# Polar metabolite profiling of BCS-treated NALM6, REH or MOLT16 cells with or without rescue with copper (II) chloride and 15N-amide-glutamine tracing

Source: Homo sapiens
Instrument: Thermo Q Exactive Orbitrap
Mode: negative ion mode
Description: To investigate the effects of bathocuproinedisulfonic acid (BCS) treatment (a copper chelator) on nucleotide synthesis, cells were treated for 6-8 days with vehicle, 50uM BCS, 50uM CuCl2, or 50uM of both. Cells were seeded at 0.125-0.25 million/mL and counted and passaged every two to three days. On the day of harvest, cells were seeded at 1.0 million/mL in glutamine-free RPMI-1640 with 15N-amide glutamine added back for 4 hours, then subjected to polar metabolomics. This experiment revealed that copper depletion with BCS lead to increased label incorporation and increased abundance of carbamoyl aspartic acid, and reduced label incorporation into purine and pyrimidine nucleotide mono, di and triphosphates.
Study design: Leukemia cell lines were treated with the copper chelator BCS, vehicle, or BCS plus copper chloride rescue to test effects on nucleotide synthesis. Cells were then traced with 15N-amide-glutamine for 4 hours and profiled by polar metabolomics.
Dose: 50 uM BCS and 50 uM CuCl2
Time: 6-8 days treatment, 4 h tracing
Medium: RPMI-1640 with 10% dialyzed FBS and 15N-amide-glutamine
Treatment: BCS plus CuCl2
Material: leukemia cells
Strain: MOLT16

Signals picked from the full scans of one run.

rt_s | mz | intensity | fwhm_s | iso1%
296 | 395.757 | 1.3e6 | 10 | -
297 | 259.967 | 1.3e6 | 9 | -
297 | 259.961 | 4.7e5 | 7 | -
298 | 258.016 | 2.3e6 | 8 | -
298 | 395.015 | 2.3e6 | 20 | -
298 | 153.947 | 1.3e6 | 7 | -
304 | 122.995 | 2.1e6 | 7 | -
304 | 396.177 | 1.5e6 | 16 | -
305 | 261.223 | 1.1e6 | 32 | -
305 | 139.031 | 2.3e6 | 52 | -
305 | 78.906 | 1.6e6 | 12 | -
305 | 230.080 | 1.5e6 | 7 | -
306 | 307.129 | 2.1e6 | 27 | -
306 | 364.992 | 1.8e6 | 17 | -
306 | 173.027 | 1.8e6 | 6 | -
308 | 261.990 | 2.1e6 | 19 | -
308 | 259.095 | 1.9e6 | 25 | -
308 | 171.997 | 1.6e6 | 6 | -
309 | 394.916 | 1.9e6 | 16 | -
309 | 395.760 | 1.0e6 | 6 | -
309 | 198.987 | 2.3e6 | 6 | -
309 | 350.987 | 1.8e6 | 10 | -
309 | 259.874 | 1.7e6 | 10 | -
309 | 302.014 | 1.0e6 | 3 | -
312 | 258.012 | 2.1e6 | 16 | -
312 | 257.936 | 2.2e6 | 9 | -
314 | 259.967 | 1.8e6 | 7 | -
314 | 286.972 | 1.7e6 | 6 | -
314 | 310.978 | 1.6e6 | 12 | -
314 | 243.991 | 1.5e6 | 4 | -
314 | 258.030 | 1.5e6 | 4 | -
316 | 396.934 | 1.1e6 | 6 | -
317 | 395.761 | 1.5e6 | 4 | -
317 | 260.097 | 1.4e6 | 6 | -
319 | 306.844 | 2.2e6 | 42 | -
319 | 247.978 | 1.6e6 | 17 | -
319 | 259.967 | 1.6e6 | 13 | -
319 | 302.015 | 9.7e5 | 6 | -
321 | 258.187 | 6.6e5 | 27 | -
321 | 286.972 | 1.7e6 | 6 | -
